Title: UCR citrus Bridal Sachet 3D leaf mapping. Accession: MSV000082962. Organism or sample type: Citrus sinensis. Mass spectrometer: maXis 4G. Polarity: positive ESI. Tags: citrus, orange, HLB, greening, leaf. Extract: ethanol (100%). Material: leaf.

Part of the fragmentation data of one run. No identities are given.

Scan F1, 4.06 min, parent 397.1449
99.0438	6;
122.0697	8;
135.1176	8;
174.9659	7;
211.0738	9;
252.1182	9;
311.1630	7;
319.0082	8;
325.1225	21;
330.1520	10;
349.0831	8;
349.1599	7;
359.0877	10;
397.1462	100

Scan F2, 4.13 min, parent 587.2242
117.0708	20;
130.0451	15;
159.0885	19;
159.1145	98;
160.1167	23;
177.1247	100;
178.1432	18;
199.1121	18;
208.0717	16;
303.2442	17;
319.2224	17;
337.1410	23;
389.1618	26;
585.2874	28

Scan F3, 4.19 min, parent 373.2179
124.1231	9;
141.0221	8;
148.1172	11;
163.0054	10;
217.0954	13;
221.1336	8;
264.1085	13;
330.1452	10;
336.1476	9;
338.0703	11;
342.0567	9;
345.1392	11;
353.1903	8;
373.2209	100

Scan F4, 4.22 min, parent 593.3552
97.0650	17;
122.1028	16;
177.1325	16;
229.1179	16;
231.0161	16;
245.0677	26;
269.1725	100;
273.2564	31;
289.0518	81;
512.7104	16;
576.2670	25;
585.2362	16;
591.2500	20;
591.3952	17

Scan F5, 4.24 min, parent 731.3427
163.1166	4;
177.1652	4;
207.0632	15;
229.1520	3;
269.1752	4;
273.1718	4;
275.2026	3;
367.2406	4;
497.1262	4;
513.3127	5;
569.3053	7;
679.2335	4;
729.3250	5;
731.3461	100

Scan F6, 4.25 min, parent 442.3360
103.0682	12;
117.0891	100;
135.0986	13;
175.1324	41;
187.1139	10;
204.0353	13;
233.1410	16;
233.1815	25;
243.0388	10;
367.2577	11;
394.0942	11;
425.3092	90;
426.3180	26;
442.3420	54

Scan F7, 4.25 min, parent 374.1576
98.9704	11;
162.0824	12;
164.0824	13;
168.0481	15;
182.0836	13;
196.0354	21;
211.0566	100;
224.0754	11;
258.0674	17;
293.1304	14;
313.0766	13;
325.1146	15;
333.1284	10;
374.1618	24

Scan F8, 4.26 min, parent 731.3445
81.0378	10;
138.1267	10;
204.0500	9;
207.0636	31;
214.0867	9;
221.0800	15;
227.1492	10;
376.9947	9;
462.1956	13;
555.6956	10;
569.2846	10;
574.1977	9;
728.8771	10;
731.3484	100

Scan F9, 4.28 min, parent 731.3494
147.0842	3;
190.0616	3;
207.0576	3;
219.0627	3;
221.0804	12;
244.0929	4;
270.1769	4;
332.0545	2;
347.0855	5;
374.1573	3;
383.1238	3;
569.3014	8;
729.3337	7;
731.3475	100

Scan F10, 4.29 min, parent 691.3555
139.1058	13;
205.1213	15;
251.1292	17;
253.0966	17;
261.1102	11;
269.1741	100;
270.1741	22;
349.2435	24;
356.0964	11;
367.2422	13;
413.2071	36;
431.2286	11;
511.2845	31;
512.3127	23

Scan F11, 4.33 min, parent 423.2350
129.0912	11;
175.1287	20;
175.1455	13;
218.0876	11;
251.2135	13;
279.0340	11;
285.2122	13;
286.0666	16;
295.1470	10;
310.1935	13;
328.6857	13;
379.1402	11;
421.2238	15;
423.2301	100

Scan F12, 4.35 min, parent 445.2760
117.0834	5;
121.1021	8;
140.0694	6;
147.1373	5;
189.0666	8;
201.1204	6;
242.1032	5;
272.1773	5;
273.1607	5;
284.0547	6;
346.0659	5;
354.1542	6;
443.2623	10;
445.2774	100

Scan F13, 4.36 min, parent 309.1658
110.1017	11;
115.0557	7;
125.0953	9;
141.0748	7;
161.1300	8;
163.0330	11;
167.0044	6;
177.0065	9;
194.1144	11;
199.1123	8;
223.1850	8;
291.2179	5;
307.1787	7;
309.1654	100

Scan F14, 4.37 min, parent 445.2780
99.0844	4;
117.0736	4;
133.0901	4;
195.1275	4;
270.1645	4;
272.1449	4;
315.0569	4;
347.0748	5;
382.2109	4;
401.1294	4;
425.3126	5;
442.6629	4;
443.2615	14;
445.2765	100

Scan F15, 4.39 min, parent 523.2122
157.1047	9;
221.0542	11;
245.0027	12;
275.1529	13;
276.1631	11;
289.0438	10;
290.1647	10;
307.0998	14;
397.1883	12;
468.2058	11;
475.0879	11;
521.2242	17;
521.3203	10;
523.2174	100

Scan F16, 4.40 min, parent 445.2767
117.0795	5;
133.0798	4;
135.1173	4;
223.0158	5;
233.1711	5;
248.0985	5;
279.1630	4;
285.1072	4;
301.1743	5;
351.2217	5;
397.2507	5;
428.1115	5;
434.1443	5;
445.2778	100

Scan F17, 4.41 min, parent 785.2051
145.0513	5;
177.0538	5;
318.1098	4;
381.0573	15;
382.0535	3;
396.0801	8;
397.0927	9;
411.1049	100;
412.1055	22;
413.1201	9;
771.7607	4;
781.4086	7;
782.4425	4

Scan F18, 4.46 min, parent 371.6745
213.0838	3;
257.1093	5;
285.1376	3;
286.0836	3;
300.1304	3;
314.1479	3;
326.6678	3;
328.1535	7;
340.6551	8;
349.6580	11;
350.1663	6;
357.6780	3;
360.0858	4;
371.6753	100

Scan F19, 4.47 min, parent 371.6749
153.0163	6;
181.0120	9;
299.0538	7;
307.1542	6;
327.0510	6;
327.6504	11;
328.0533	5;
329.1038	6;
343.0812	100;
344.0793	17;
349.6655	10;
357.0966	12;
358.1044	17;
371.6752	75

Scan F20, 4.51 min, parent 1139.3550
365.0596	5;
395.1094	100;
396.1137	21;
767.2292	30;
768.2368	9

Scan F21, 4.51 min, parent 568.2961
99.0432	100;
100.0451	12;
133.0964	5;
182.0530	7;
192.1480	6;
231.1258	5;
322.2650	5;
347.1693	16;
354.1260	5;
433.0899	7;
441.6771	5;
551.2827	5;
552.2726	5;
568.2964	52

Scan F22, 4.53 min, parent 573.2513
99.0415	7;
130.9971	8;
153.1183	9;
223.1261	9;
225.1599	8;
343.1394	8;
369.1805	11;
403.2265	8;
419.8325	10;
431.0954	9;
533.2835	11;
570.2944	16;
571.2758	10;
573.2565	100

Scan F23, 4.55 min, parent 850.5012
89.0607	19;
133.0840	25;
189.0793	17;
264.1183	22;
567.4171	30;
568.4101	18;
582.2962	19;
585.4136	30;
586.4185	27;
587.4288	20;
769.4481	21;
797.9807	23;
811.4692	34;
850.4916	100

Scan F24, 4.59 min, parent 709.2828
158.1059	7;
301.1683	10;
321.1216	7;
321.1657	100;
322.1712	23;
365.2281	9;
372.1162	6;
381.0558	18;
396.0849	9;
411.1019	62;
412.1052	11;
482.1850	6;
513.3043	6;
578.4772	7

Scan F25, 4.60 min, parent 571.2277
105.0731	2;
117.0674	7;
118.0734	2;
147.0536	2;
159.0300	2;
159.1150	19;
160.1190	2;
177.1277	4;
305.1623	2;
323.1746	22;
324.1761	6;
527.2377	2;
569.2946	20;
571.2288	100

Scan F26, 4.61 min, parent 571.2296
89.0554	4;
109.0280	7;
117.0708	14;
127.0390	5;
147.0555	6;
148.0556	5;
159.1161	34;
161.1376	4;
169.1038	4;
251.1227	4;
305.1631	9;
323.1712	28;
569.2955	75;
571.2292	100

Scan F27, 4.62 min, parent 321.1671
158.9972	71;
212.1005	89;
241.9809	71;
255.0996	75;
257.1236	75;
271.1322	79;
276.8788	100;
305.2531	68;
319.2251	75

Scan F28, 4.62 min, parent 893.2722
85.0303	16;
127.0377	31;
145.0493	26;
187.0612	17;
271.0825	20;
317.0644	20;
345.0596	62;
346.0638	51;
348.0680	15;
443.1339	100;
444.1397	22;
612.4535	15;
629.4631	24;
855.4730	19

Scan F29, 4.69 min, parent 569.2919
173.1200	6;
265.1355	7;
273.0742	10;
302.0565	7;
307.1806	7;
322.0619	7;
351.2521	7;
374.1315	12;
399.7300	7;
413.1867	6;
427.0611	8;
546.2625	8;
567.2733	14;
569.2936	100

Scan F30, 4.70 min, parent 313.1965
131.0498	10;
137.0508	10;
149.0595	11;
151.0749	8;
151.1475	7;
183.0892	9;
195.1327	7;
229.0383	9;
251.0085	6;
251.1786	13;
298.0030	5;
313.1961	100
